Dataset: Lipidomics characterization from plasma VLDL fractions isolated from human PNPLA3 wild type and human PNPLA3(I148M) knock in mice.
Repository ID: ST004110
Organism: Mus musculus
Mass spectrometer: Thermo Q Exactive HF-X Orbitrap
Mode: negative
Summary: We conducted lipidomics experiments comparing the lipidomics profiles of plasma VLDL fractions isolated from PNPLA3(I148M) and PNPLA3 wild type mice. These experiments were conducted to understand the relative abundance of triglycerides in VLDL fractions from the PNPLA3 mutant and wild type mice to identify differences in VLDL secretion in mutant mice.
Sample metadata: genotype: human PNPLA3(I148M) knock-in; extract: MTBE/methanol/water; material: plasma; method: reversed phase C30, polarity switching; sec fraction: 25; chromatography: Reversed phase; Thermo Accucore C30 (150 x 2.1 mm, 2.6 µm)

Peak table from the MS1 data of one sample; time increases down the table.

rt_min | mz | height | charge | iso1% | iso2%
17.88 | 235.919 | 7.1e4 | - | - | -
17.88 | 485.421 | 7.0e4 | - | - | -
17.88 | 595.568 | 6.6e4 | - | - | -
17.88 | 341.108 | 6.4e4 | - | - | -
17.89 | 229.109 | 6.4e4 | - | - | -
17.90 | 446.906 | 1.5e5 | - | - | -
17.90 | 353.955 | 1.2e5 | - | - | -
17.90 | 362.942 | 1.0e5 | - | - | -
17.90 | 306.920 | 1.0e5 | - | - | -
17.90 | 1079.860 | 9.0e4 | - | - | -
17.90 | 238.932 | 8.6e4 | - | - | -
17.90 | 262.124 | 7.0e4 | - | - | -
17.90 | 385.939 | 6.7e4 | - | - | -
17.92 | 362.876 | 1.2e5 | - | - | -
17.92 | 991.903 | 8.6e4 | - | - | -
17.92 | 610.843 | 8.1e4 | - | - | -
17.92 | 331.113 | 6.4e4 | - | - | -
17.93 | 425.400 | 7.2e4 | - | - | -
17.95 | 325.185 | 1.1e5 | - | - | -
17.95 | 342.054 | 7.9e4 | - | - | -
17.97 | 840.946 | 9.2e4 | - | - | -
17.97 | 245.989 | 8.9e4 | - | - | -
17.98 | 455.411 | 8.0e4 | - | - | -
17.98 | 264.934 | 6.5e4 | - | - | -
17.99 | 551.542 | 8.2e4 | - | - | -
17.99 | 584.533 | 6.8e4 | - | - | -
17.99 | 219.098 | 6.5e4 | - | - | -
18.02 | 466.945 | 7.8e4 | - | - | -
18.04 | 758.608 | 1.2e5 | - | - | -
18.05 | 236.106 | 7.8e4 | - | - | -
18.05 | 652.829 | 7.8e4 | - | - | -
18.07 | 238.008 | 1.0e5 | - | - | -
18.07 | 315.082 | 7.7e4 | - | - | -
18.07 | 713.621 | 7.5e4 | - | - | -
18.08 | 249.006 | 2.9e5 | - | - | -
18.10 | 731.623 | 9.3e4 | - | - | -
18.10 | 208.073 | 8.5e4 | - | - | -
18.11 | 698.631 | 8.8e4 | - | - | -
18.11 | 346.997 | 7.7e4 | - | - | -
18.11 | 468.451 | 7.2e4 | - | - | -
18.11 | 719.587 | 6.3e4 | - | - | -
18.13 | 231.049 | 8.9e4 | - | - | -
18.13 | 278.111 | 8.8e4 | - | - | -
18.13 | 741.652 | 7.9e4 | - | - | -
18.13 | 427.157 | 7.5e4 | - | - | -
18.14 | 247.795 | 7.7e4 | - | - | -
18.14 | 743.595 | 6.7e4 | - | - | -
18.16 | 250.964 | 8.0e4 | - | - | -
18.17 | 372.127 | 8.7e4 | - | - | -
18.17 | 253.089 | 8.1e4 | - | - | -
18.18 | 257.125 | 7.3e4 | - | - | -
18.20 | 427.972 | 9.2e4 | - | - | -
18.20 | 553.522 | 8.6e4 | - | - | -
18.20 | 317.966 | 8.3e4 | - | - | -
18.20 | 241.095 | 7.3e4 | - | - | -
18.21 | 362.941 | 8.7e4 | - | - | -
18.21 | 582.883 | 7.2e4 | - | - | -
18.21 | 390.871 | 6.8e4 | - | - | -
18.23 | 498.785 | 1.6e5 | - | - | -
18.24 | 656.823 | 1.1e5 | - | - | -
18.24 | 313.047 | 6.9e4 | - | - | -
18.26 | 495.479 | 2.4e5 | - | - | -
18.26 | 264.935 | 1.2e5 | - | - | -
18.27 | 248.938 | 1.4e5 | - | - | -
18.27 | 640.811 | 6.7e4 | - | - | -
18.29 | 500.439 | 7.8e4 | - | - | -
18.32 | 927.681 | 1.6e5 | 1 | 50 | -
18.32 | 920.952 | 7.1e4 | - | - | -
18.32 | 400.109 | 6.8e4 | - | - | -
18.33 | 856.690 | 2.4e5 | 1 | 62 | -
18.33 | 560.877 | 1.2e5 | - | - | -
18.33 | 236.106 | 6.9e4 | - | - | -
18.35 | 772.959 | 1.0e5 | - | - | -
18.35 | 550.945 | 8.2e4 | - | - | -
18.35 | 315.104 | 7.2e4 | - | - | -
18.35 | 582.909 | 6.4e4 | - | - | -
18.36 | 362.942 | 1.2e5 | - | - | -
18.36 | 225.897 | 8.1e4 | - | - | -
18.36 | 482.958 | 7.9e4 | - | - | -
18.36 | 231.049 | 7.7e4 | - | - | -
18.37 | 315.082 | 8.1e4 | - | - | -
18.39 | 248.949 | 2.6e5 | - | - | -
18.39 | 266.911 | 1.0e5 | - | - | -
18.40 | 384.084 | 9.6e4 | - | - | -
18.40 | 656.887 | 8.0e4 | - | - | -
18.42 | 467.949 | 6.5e4 | - | - | -
18.42 | 736.587 | 6.3e4 | - | - | -
18.43 | 1079.859 | 1.6e5 | - | - | -
18.43 | 356.901 | 1.4e5 | - | - | -
18.43 | 262.124 | 7.2e4 | - | - | -
18.45 | 1029.871 | 8.8e4 | - | - | -
18.45 | 304.914 | 6.9e4 | - | - | -
18.46 | 248.997 | 2.6e5 | - | - | -
18.46 | 991.905 | 1.2e5 | 1 | 66 | -
18.48 | 539.505 | 2.1e5 | 1 | 43 | -
18.48 | 249.023 | 1.9e5 | - | - | -
18.48 | 1080.862 | 1.2e5 | - | - | -
18.48 | 249.214 | 9.9e4 | - | - | -
18.48 | 1001.843 | 9.5e4 | - | - | -
18.48 | 342.053 | 8.6e4 | - | - | -
18.48 | 743.596 | 8.4e4 | - | - | -
18.49 | 249.120 | 1.1e5 | - | - | -
18.49 | 543.027 | 8.4e4 | - | - | -
18.51 | 313.047 | 9.9e4 | - | - | -
18.51 | 414.125 | 9.0e4 | - | - | -
18.51 | 249.118 | 8.5e4 | - | - | -
18.51 | 713.621 | 8.1e4 | - | - | -
18.51 | 719.587 | 8.0e4 | - | - | -
18.51 | 425.401 | 7.7e4 | - | - | -
18.52 | 525.490 | 1.0e5 | - | - | -
18.52 | 241.095 | 7.5e4 | - | - | -
18.52 | 579.573 | 6.7e4 | - | - | -
18.54 | 397.369 | 7.5e4 | - | - | -
18.54 | 375.164 | 7.3e4 | - | - | -
18.54 | 524.513 | 7.2e4 | - | - | -
18.54 | 344.091 | 6.4e4 | - | - | -
18.55 | 226.966 | 2.9e5 | - | - | -
18.55 | 485.162 | 8.1e4 | - | - | -
18.55 | 411.385 | 6.5e4 | - | - | -
18.55 | 341.158 | 6.4e4 | - | - | -
18.57 | 538.529 | 7.9e4 | - | - | -
18.57 | 371.168 | 6.7e4 | - | - | -
18.58 | 496.483 | 1.0e5 | - | - | -
18.58 | 207.931 | 7.8e4 | - | - | -
18.58 | 238.008 | 7.5e4 | - | - | -
18.59 | 200.919 | 1.2e5 | - | - | -
18.59 | 756.946 | 1.1e5 | - | - | -
18.59 | 385.939 | 9.0e4 | - | - | -
18.59 | 455.411 | 7.9e4 | - | - | -
18.59 | 219.098 | 7.0e4 | - | - | -
18.59 | 228.964 | 6.6e4 | - | - | -
18.61 | 568.893 | 1.1e5 | - | - | -
18.61 | 552.943 | 7.5e4 | - | - | -
18.61 | 212.988 | 6.5e4 | - | - | -
18.62 | 680.621 | 2.8e5 | - | - | -
18.62 | 748.610 | 1.3e5 | - | - | -
18.62 | 218.078 | 9.9e4 | - | - | -
18.62 | 484.955 | 9.2e4 | - | - | -
18.62 | 247.795 | 8.3e4 | - | - | -
18.62 | 535.936 | 8.2e4 | - | - | -
18.62 | 315.082 | 8.1e4 | - | - | -
18.62 | 457.167 | 7.2e4 | - | - | -
18.64 | 568.540 | 8.2e4 | - | - | -
18.64 | 793.630 | 6.7e4 | - | - | -
18.65 | 224.976 | 1.4e5 | - | - | -
18.65 | 259.936 | 9.5e4 | - | - | -
18.67 | 248.730 | 1.3e5 | - | - | -
18.67 | 317.966 | 1.2e5 | - | - | -
18.67 | 582.909 | 9.8e4 | - | - | -
18.67 | 610.844 | 7.5e4 | - | - | -
18.68 | 248.949 | 2.5e5 | - | - | -
18.70 | 709.647 | 9.0e4 | - | - | -
18.70 | 292.090 | 7.7e4 | - | - | -
18.70 | 743.595 | 7.2e4 | - | - | -
18.71 | 386.130 | 7.7e4 | - | - | -
18.71 | 229.108 | 6.9e4 | - | - | -
18.74 | 414.125 | 9.1e4 | - | - | -
18.74 | 374.907 | 7.6e4 | - | - | -
18.76 | 260.916 | 6.3e4 | - | - | -
18.77 | 652.830 | 8.3e4 | - | - | -
18.77 | 262.990 | 7.9e4 | - | - | -
18.77 | 640.811 | 7.0e4 | - | - | -
18.77 | 428.101 | 6.6e4 | - | - | -
18.79 | 838.949 | 1.4e5 | - | - | -
18.79 | 654.826 | 1.0e5 | - | - | -
18.79 | 399.960 | 9.1e4 | - | - | -
18.79 | 245.989 | 8.4e4 | - | - | -
18.80 | 352.854 | 1.6e5 | - | - | -
18.80 | 390.871 | 8.2e4 | - | - | -
18.81 | 236.106 | 6.7e4 | - | - | -
18.83 | 212.911 | 1.7e5 | - | - | -
18.84 | 346.998 | 8.4e4 | - | - | -
18.84 | 367.907 | 7.1e4 | - | - | -
18.84 | 656.886 | 6.8e4 | - | - | -
18.86 | 482.467 | 7.7e4 | - | - | -
18.89 | 244.107 | 7.0e4 | - | - | -
18.89 | 331.113 | 6.9e4 | - | - | -
18.90 | 259.936 | 7.0e4 | - | - | -
18.90 | 579.573 | 6.6e4 | - | - | -
18.92 | 510.498 | 1.3e5 | - | - | -
18.92 | 238.932 | 9.4e4 | - | - | -
18.92 | 425.401 | 8.5e4 | - | - | -
18.93 | 612.565 | 1.0e5 | - | - | -
18.93 | 264.935 | 1.0e5 | - | - | -
18.93 | 248.829 | 9.0e4 | - | - | -
18.93 | 569.515 | 8.8e4 | - | - | -
18.93 | 428.102 | 8.0e4 | - | - | -
18.93 | 656.824 | 7.7e4 | - | - | -
18.93 | 294.180 | 6.6e4 | - | - | -
18.95 | 313.047 | 9.3e4 | - | - | -
18.95 | 623.599 | 9.1e4 | - | - | -
18.95 | 920.952 | 8.6e4 | - | - | -
18.95 | 484.955 | 7.3e4 | - | - | -
18.95 | 371.169 | 7.1e4 | - | - | -
18.96 | 582.909 | 6.4e4 | - | - | -
18.96 | 593.588 | 6.3e4 | - | - | -
18.98 | 840.946 | 9.0e4 | - | - | -
18.99 | 550.945 | 7.5e4 | - | - | -
18.99 | 610.843 | 7.0e4 | - | - | -
19.00 | 509.495 | 2.5e5 | - | - | -
19.00 | 236.930 | 1.3e5 | - | - | -
19.00 | 227.028 | 1.1e5 | - | - | -
19.00 | 386.130 | 8.4e4 | - | - | -
19.00 | 375.164 | 7.5e4 | - | - | -
19.00 | 314.109 | 7.4e4 | - | - | -
19.02 | 249.214 | 7.6e4 | - | - | -
19.02 | 285.909 | 6.3e4 | - | - | -
19.03 | 701.585 | 1.0e5 | - | - | -
19.03 | 260.916 | 7.9e4 | - | - | -
19.03 | 467.948 | 7.5e4 | - | - | -
19.05 | 310.931 | 2.6e5 | - | - | -
19.05 | 278.111 | 9.7e4 | - | - | -
19.05 | 315.082 | 8.7e4 | - | - | -
19.05 | 569.514 | 7.2e4 | - | - | -
19.05 | 219.098 | 6.4e4 | - | - | -
19.06 | 385.939 | 6.5e4 | - | - | -
19.08 | 292.091 | 9.6e4 | - | - | -
19.08 | 236.106 | 7.4e4 | - | - | -
19.09 | 758.943 | 7.7e4 | - | - | -
19.09 | 543.028 | 7.3e4 | - | - | -
19.09 | 400.109 | 7.1e4 | - | - | -
19.11 | 656.886 | 7.8e4 | - | - | -
19.12 | 224.973 | 1.7e5 | - | - | -
19.12 | 344.091 | 6.5e4 | - | - | -
19.14 | 212.911 | 2.4e5 | - | - | -
19.14 | 484.955 | 8.4e4 | - | - | -
19.14 | 228.905 | 8.3e4 | - | - | -
19.14 | 743.596 | 6.9e4 | - | - | -
19.14 | 385.135 | 6.3e4 | - | - | -
19.15 | 247.795 | 1.0e5 | - | - | -
19.15 | 772.959 | 1.0e5 | - | - | -
19.15 | 500.907 | 9.2e4 | - | - | -
19.15 | 273.121 | 8.4e4 | - | - | -
19.15 | 793.631 | 7.2e4 | - | - | -
19.17 | 248.945 | 2.7e5 | - | - | -
19.17 | 550.946 | 8.5e4 | - | - | -
19.17 | 427.156 | 8.2e4 | - | - | -
19.18 | 498.785 | 2.6e5 | - | - | -
19.18 | 352.855 | 2.1e5 | - | - | -
19.18 | 259.936 | 1.1e5 | - | - | -
19.18 | 348.859 | 1.0e5 | - | - | -
19.18 | 250.160 | 1.0e5 | - | - | -
19.18 | 235.919 | 7.0e4 | - | - | -
19.20 | 248.997 | 2.8e5 | - | - | -
19.20 | 348.870 | 2.5e5 | 1 | 33 | -
19.20 | 356.901 | 1.2e5 | - | - | -
19.20 | 390.871 | 1.0e5 | - | - | -
19.20 | 455.411 | 8.3e4 | - | - | -
19.20 | 244.107 | 7.9e4 | - | - | -
19.20 | 285.910 | 7.0e4 | - | - | -
19.21 | 553.522 | 1.1e5 | - | - | -
19.21 | 399.960 | 9.3e4 | - | - | -
19.21 | 213.099 | 9.0e4 | - | - | -
19.21 | 569.515 | 8.6e4 | - | - | -
19.21 | 341.108 | 7.5e4 | - | - | -
19.21 | 238.008 | 6.9e4 | - | - | -
19.22 | 538.926 | 1.2e5 | - | - | -
19.22 | 248.827 | 8.5e4 | - | - | -
19.24 | 236.930 | 1.5e5 | - | - | -
19.24 | 709.648 | 1.2e5 | - | - | -
19.24 | 367.907 | 9.3e4 | - | - | -
19.24 | 552.943 | 7.1e4 | - | - | -
19.25 | 230.041 | 9.2e4 | - | - | -
19.25 | 736.587 | 8.7e4 | - | - | -
19.25 | 245.989 | 7.1e4 | - | - | -
19.27 | 652.830 | 8.8e4 | - | - | -
19.27 | 208.050 | 6.3e4 | - | - | -
19.28 | 552.545 | 9.4e4 | - | - | -
19.28 | 1012.876 | 7.1e4 | - | - | -
19.28 | 466.945 | 6.4e4 | - | - | -
19.30 | 421.943 | 7.6e4 | - | - | -
19.31 | 668.627 | 6.4e4 | - | - | -
19.33 | 264.934 | 8.7e4 | - | - | -
19.34 | 236.106 | 9.0e4 | - | - | -
19.34 | 375.164 | 7.8e4 | - | - | -
19.36 | 654.826 | 9.0e4 | - | - | -
19.37 | 249.214 | 1.1e5 | - | - | -
19.37 | 371.902 | 1.1e5 | - | - | -
19.37 | 239.903 | 7.4e4 | - | - | -
19.37 | 250.160 | 7.1e4 | - | - | -
19.37 | 207.931 | 6.6e4 | - | - | -
19.39 | 756.946 | 1.2e5 | - | - | -
19.39 | 521.915 | 7.5e4 | - | - | -
19.39 | 500.907 | 6.6e4 | - | - | -
19.40 | 250.964 | 9.9e4 | - | - | -
19.40 | 342.054 | 6.9e4 | - | - | -
19.40 | 496.483 | 6.5e4 | - | - | -
19.40 | 607.605 | 6.3e4 | - | - | -
19.41 | 514.894 | 1.1e5 | - | - | -
19.41 | 428.964 | 8.4e4 | - | - | -
19.41 | 315.082 | 7.4e4 | - | - | -
19.41 | 257.126 | 6.3e4 | - | - | -
19.43 | 567.537 | 2.0e5 | - | - | -
19.44 | 840.946 | 1.1e5 | - | - | -
19.44 | 427.157 | 7.2e4 | - | - | -
19.44 | 381.151 | 6.4e4 | - | - | -
19.46 | 482.467 | 7.6e4 | - | - | -
19.46 | 582.882 | 6.8e4 | - | - | -
19.49 | 266.910 | 9.9e4 | - | - | -
19.49 | 304.127 | 8.3e4 | - | - | -
19.49 | 208.073 | 7.6e4 | - | - | -
19.50 | 249.023 | 1.3e5 | - | - | -
19.50 | 553.522 | 1.2e5 | - | - | -
19.50 | 238.932 | 9.5e4 | - | - | -
19.50 | 367.907 | 8.6e4 | - | - | -
19.50 | 758.942 | 6.9e4 | - | - | -
19.50 | 346.997 | 6.8e4 | - | - | -
19.52 | 273.121 | 8.4e4 | - | - | -
19.52 | 743.596 | 7.7e4 | - | - | -
19.52 | 467.948 | 7.1e4 | - | - | -
19.52 | 566.560 | 6.9e4 | - | - | -
19.52 | 737.582 | 6.8e4 | - | - | -
19.53 | 371.169 | 7.2e4 | - | - | -
19.55 | 607.604 | 8.9e4 | - | - | -
19.55 | 253.089 | 6.8e4 | - | - | -
19.55 | 522.911 | 6.7e4 | - | - | -
19.56 | 523.510 | 2.4e5 | - | - | -
19.56 | 225.897 | 9.2e4 | - | - | -
19.56 | 552.942 | 8.5e4 | - | - | -
19.59 | 294.179 | 1.0e5 | - | - | -
19.59 | 542.855 | 7.1e4 | - | - | -
19.60 | 249.006 | 2.7e5 | - | - | -
19.60 | 249.118 | 1.0e5 | - | - | -
19.60 | 442.895 | 9.3e4 | - | - | -
19.60 | 247.094 | 7.3e4 | - | - | -
19.62 | 248.945 | 2.5e5 | - | - | -
19.62 | 411.385 | 8.8e4 | - | - | -
19.62 | 471.405 | 6.5e4 | - | - | -
19.62 | 466.945 | 6.4e4 | - | - | -
19.63 | 248.730 | 1.8e5 | - | - | -
19.63 | 315.082 | 9.4e4 | - | - | -
19.63 | 286.116 | 8.0e4 | - | - | -
19.63 | 285.909 | 6.9e4 | - | - | -
19.65 | 399.960 | 7.8e4 | - | - | -
19.65 | 247.795 | 7.5e4 | - | - | -
19.66 | 278.111 | 1.3e5 | - | - | -
19.66 | 358.086 | 1.1e5 | - | - | -
19.68 | 224.977 | 1.2e5 | - | - | -
19.68 | 656.823 | 8.7e4 | - | - | -
19.68 | 651.631 | 8.2e4 | - | - | -
19.68 | 301.525 | 6.8e4 | - | - | -
19.69 | 553.502 | 7.5e4 | - | - | -
19.69 | 596.572 | 6.9e4 | - | - | -
19.69 | 367.907 | 6.8e4 | - | - | -
19.72 | 248.829 | 1.0e5 | - | - | -
19.72 | 262.124 | 7.8e4 | - | - | -
19.74 | 756.946 | 9.8e4 | - | - | -
19.74 | 550.945 | 9.3e4 | - | - | -
19.74 | 439.889 | 7.2e4 | - | - | -
19.75 | 285.968 | 7.7e4 | - | - | -
19.75 | 624.860 | 7.5e4 | - | - | -
19.75 | 427.157 | 7.2e4 | - | - | -
19.78 | 248.827 | 9.6e4 | - | - | -
19.78 | 656.887 | 8.7e4 | - | - | -
19.78 | 510.498 | 8.2e4 | - | - | -
19.78 | 456.898 | 8.2e4 | - | - | -
19.78 | 400.109 | 7.9e4 | - | - | -
19.79 | 743.596 | 1.0e5 | - | - | -
19.79 | 793.630 | 9.5e4 | - | - | -
19.79 | 399.960 | 9.3e4 | - | - | -
19.79 | 372.127 | 8.7e4 | - | - | -
19.79 | 315.082 | 8.4e4 | - | - | -
19.81 | 348.870 | 2.1e5 | - | - | -
19.81 | 248.937 | 1.6e5 | - | - | -
19.81 | 428.102 | 1.1e5 | - | - | -
19.81 | 262.990 | 1.1e5 | - | - | -
19.81 | 225.897 | 8.9e4 | - | - | -
19.81 | 596.572 | 8.6e4 | - | - | -
19.81 | 586.838 | 8.2e4 | - | - | -
19.81 | 588.835 | 7.6e4 | - | - | -
19.81 | 457.167 | 7.1e4 | - | - | -
19.81 | 580.577 | 7.0e4 | - | - | -
19.82 | 731.623 | 1.1e5 | - | - | -
19.82 | 315.142 | 7.8e4 | - | - | -
19.82 | 346.998 | 6.5e4 | - | - | -
19.84 | 719.587 | 1.1e5 | - | - | -
19.84 | 257.126 | 1.0e5 | - | - | -
19.84 | 668.627 | 8.7e4 | - | - | -
19.84 | 300.976 | 7.9e4 | - | - | -
19.84 | 219.099 | 7.8e4 | - | - | -
19.84 | 397.369 | 7.3e4 | - | - | -
19.85 | 315.104 | 9.0e4 | - | - | -
19.85 | 471.943 | 7.9e4 | - | - | -
19.85 | 229.108 | 7.7e4 | - | - | -
19.85 | 482.466 | 6.4e4 | - | - | -
19.87 | 208.073 | 1.1e5 | - | - | -
19.87 | 344.091 | 1.0e5 | - | - | -
19.87 | 238.932 | 1.0e5 | - | - | -
19.88 | 243.060 | 1.1e5 | - | - | -
19.88 | 386.130 | 9.3e4 | - | - | -
19.88 | 471.405 | 7.2e4 | - | - | -
19.88 | 635.636 | 7.1e4 | - | - | -
19.90 | 385.135 | 6.6e4 | - | - | -
19.91 | 212.911 | 2.0e5 | - | - | -
19.91 | 538.529 | 1.1e5 | - | - | -
19.91 | 203.021 | 8.0e4 | - | - | -
19.91 | 331.113 | 7.4e4 | - | - | -
19.91 | 496.483 | 6.6e4 | - | - | -
19.93 | 232.932 | 1.1e5 | - | - | -
19.93 | 255.110 | 7.8e4 | - | - | -
